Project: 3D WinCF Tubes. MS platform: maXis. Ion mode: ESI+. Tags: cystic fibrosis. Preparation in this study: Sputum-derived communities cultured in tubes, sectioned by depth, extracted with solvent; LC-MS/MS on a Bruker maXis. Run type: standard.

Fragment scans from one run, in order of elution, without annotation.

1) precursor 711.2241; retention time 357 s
711.2244:8 439.1172:2 420.0929:4 418.1078:6 417.1057:23 416.1033:85 400.0977:11 399.0964:25 398.1541:3 398.0926:100 370.0628:2 338.1269:2 337.1239:7 336.1214:22 268.0969:3

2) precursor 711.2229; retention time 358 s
711.2224:7 439.1203:7 419.1065:2 418.1018:3 417.1063:19 416.1029:93 400.0993:3 399.0962:22 398.0915:100 338.1261:2 337.1252:9 336.1208:16 298.0743:2 276.0892:3 268.1032:4

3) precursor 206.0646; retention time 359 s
185.1222:29 184.1131:100 179.1057:37 170.8549:18 156.0225:40 149.0529:28 148.0862:42 103.0023:25 84.9933:41 84.9565:33 46.0625:41

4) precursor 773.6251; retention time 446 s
727.5231:10 603.5305:10 601.5249:9 599.1840:10 596.0303:10 590.5784:10 548.6606:11 359.0324:10 313.2760:9 185.0725:19 184.0734:100 183.1320:9 177.1056:15 162.7987:10 157.0946:10 157.0523:13 117.0684:9 107.9673:13

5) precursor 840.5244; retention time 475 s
837.6682:15 782.5624:37 781.4993:12 727.5875:13 725.5531:18 703.6649:12 655.0118:13 649.5339:18 578.5259:20 577.5630:20 577.5092:18 456.9998:13 330.9628:13 252.8932:12 206.0516:15 186.0731:12 184.0711:100 138.9031:13

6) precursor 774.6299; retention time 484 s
774.6384:7 772.6027:10 772.5470:11 631.5605:12 603.5311:16 600.5233:8 512.3405:9 416.2916:7 388.2991:7 255.1235:9 219.2068:10 185.0824:15 184.1071:7 184.0735:100 147.0744:7 146.9804:7 104.1028:7 85.0977:9

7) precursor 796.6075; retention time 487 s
794.8806:16 781.5427:14 736.5521:16 726.5499:14 723.5064:16 655.5664:26 625.5079:19 607.5572:17 495.9956:16 383.3088:16 306.2855:22 195.0011:16 184.0738:100 183.0511:14 164.0030:15 162.9504:15 146.9754:15 124.9970:16

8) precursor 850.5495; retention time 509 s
809.6208:14 808.0057:20 782.5679:25 723.4969:26 666.6002:13 661.6138:21 591.5782:13 548.9535:15 537.9295:14 478.3269:13 371.2168:14 371.1631:14 350.1497:16 185.0747:15 184.1070:18 184.0729:100 168.0679:15 163.9750:15

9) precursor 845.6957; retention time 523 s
787.6069:9 784.5747:9 782.5802:8 782.5483:15 725.5413:7 723.4996:10 722.4542:8 661.6180:10 613.8110:10 506.2708:7 220.1083:9 186.0798:9 185.0705:9 184.0731:100 149.0093:9 146.9770:9 107.0810:8 104.1092:8

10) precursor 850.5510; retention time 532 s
808.0094:23 789.5964:13 783.5624:26 782.5664:19 723.4925:14 683.5930:15 670.6204:13 662.6165:25 589.5403:14 558.2426:13 313.2725:14 283.0281:23 258.9575:13 185.0786:27 184.0742:100 177.1665:14 164.0083:14 139.1351:14

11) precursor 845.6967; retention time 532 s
783.7126:8 782.5546:14 781.5367:8 723.4847:10 661.6150:11 599.5004:8 542.4763:8 381.1369:8 335.2621:8 265.2522:11 184.0742:100 154.0944:8 146.9769:9 140.0699:8 137.1352:8 124.9950:8 115.9612:8 103.8555:9

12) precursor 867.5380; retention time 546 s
854.6766:15 849.3848:12 811.5837:17 810.6558:12 808.5807:15 782.6173:13 782.5606:28 780.5600:15 728.6276:13 606.5437:23 605.5438:26 603.9128:18 603.5313:26 411.3824:13 356.2916:14 337.2682:17 267.9980:16 184.0743:100

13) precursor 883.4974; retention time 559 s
883.4918:50 880.7364:21 754.5343:16 606.5615:23 605.5484:14 603.5336:28 526.3561:15 506.3782:18 324.0308:13 309.9809:14 307.9859:24 306.9865:19 305.9821:100 281.9852:15 233.1847:17 184.0751:18 144.0645:19 129.1493:15

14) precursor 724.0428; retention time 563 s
722.5096:8 721.5911:14 720.5967:21 605.5520:9 585.5226:20 584.5121:10 579.5245:13 534.0825:9 364.2624:11 361.2766:21 244.1566:9 233.1744:19 215.1483:10 186.1231:15 185.0787:13 184.0724:100 175.1313:13 117.0909:13

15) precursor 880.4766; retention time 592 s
880.4803:48 810.5928:26 606.5717:18 603.5497:15 578.5151:20 577.5211:24 537.1923:14 524.4014:14 305.9820:100 305.6945:14 285.0123:15 283.9966:50 269.0039:38 268.0026:18 233.1786:15 184.0727:57 128.1257:17 94.0870:14

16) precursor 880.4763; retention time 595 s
880.4741:63 878.4531:9 860.4971:11 694.5760:10 605.5479:14 604.5425:16 603.3019:10 577.5276:10 325.0009:10 306.9844:11 306.0341:10 305.9792:100 303.9838:14 284.0001:24 283.0122:10 268.0054:20 184.0714:28 111.0836:10

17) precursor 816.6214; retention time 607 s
813.5284:5 812.6701:5 812.6176:4 782.5580:5 781.5605:4 760.5732:9 759.5684:4 758.5630:14 721.4786:5 207.9970:5 186.1219:4 185.0771:12 184.0729:100 175.1287:4 164.0184:4 146.9827:4 124.9983:4 86.0991:4

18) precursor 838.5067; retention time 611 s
838.5039:13 834.5945:13 782.5669:41 781.5521:39 780.6760:13 780.5481:88 778.6000:19 775.5380:13 770.5838:15 723.4966:14 721.4708:15 652.5550:17 644.7443:16 283.2062:15 203.0633:16 184.0710:100 124.9970:13 87.0989:16

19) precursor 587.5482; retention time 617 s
587.5477:100 584.6178:6 547.4506:8 515.4047:8 477.4900:5 459.3271:7 403.2586:7 402.1975:6 343.0336:7 319.0406:5 310.3275:6 304.1985:8 270.9872:5 252.2740:5 245.0116:8 244.1597:9 184.0721:7 105.0297:7

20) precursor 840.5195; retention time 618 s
782.5725:44 781.5577:52 780.5515:100 725.5941:18 723.4989:37 721.4835:31 655.5612:25 654.5538:16 599.4988:17 597.4864:16 331.2123:19 311.2912:17 305.9823:16 227.1353:17 203.1145:16 184.0728:72 146.9799:39 87.0396:17

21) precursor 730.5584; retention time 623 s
727.4881:7 591.5294:8 590.5190:8 589.5246:28 586.5084:6 392.2903:11 339.2920:7 313.2833:6 284.8146:7 185.0778:6 184.1153:5 184.0732:100 177.1170:6 163.9981:5 162.0489:5 146.9853:7 127.1130:6 95.0837:5

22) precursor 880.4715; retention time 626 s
880.4729:29 811.6167:11 810.6136:14 808.5997:11 781.5509:11 742.8568:12 624.2167:11 597.4967:10 520.2130:11 323.9929:10 318.2671:10 306.9812:18 305.9810:100 304.0355:10 284.0006:18 184.0760:13 108.0272:12 104.1041:13

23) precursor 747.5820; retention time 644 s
744.5773:13 709.6137:14 678.4672:13 607.5502:19 606.6270:13 606.5492:25 605.5437:66 604.5354:20 603.5264:22 578.5103:12 577.5067:13 184.0730:100 177.1163:12 164.0045:12 155.9183:14 98.0498:14 81.0681:14 56.9743:12

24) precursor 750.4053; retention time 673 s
748.5016:11 747.4774:8 713.3903:9 712.3869:13 711.3823:71 710.3835:61 709.9424:6 709.3800:100 699.5204:7 606.5547:10 542.9901:6 378.9977:6 233.0330:6 226.9496:6 184.0736:13 175.1481:8 164.0064:9 111.0753:7

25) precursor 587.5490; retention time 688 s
587.5524:100 585.4308:11 584.6215:13 578.2578:8 574.9928:8 547.2186:11 527.1824:9 348.0296:9 306.1433:8 245.0740:9 227.1625:10 218.9275:8 216.9262:12 179.1193:8 138.0680:11 133.0826:9 124.0877:9 107.0502:8

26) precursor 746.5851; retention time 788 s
684.4980:19 606.5580:21 605.5524:61 604.5436:22 603.5325:47 465.2364:20 464.2341:14 287.9871:15 265.2465:18 195.0031:24 184.0744:100 180.9597:13 175.9568:15 124.8418:15 119.0491:13 97.0996:16 95.0808:23 83.0835:14

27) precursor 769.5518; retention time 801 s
683.3846:12 631.5704:12 628.5448:18 627.5363:33 605.5555:17 577.5119:12 356.7195:13 353.2738:11 341.3086:24 301.2171:11 269.2262:11 206.0886:13 195.0030:12 184.0726:100 176.1492:12 146.9791:11 146.0660:13 121.1074:11
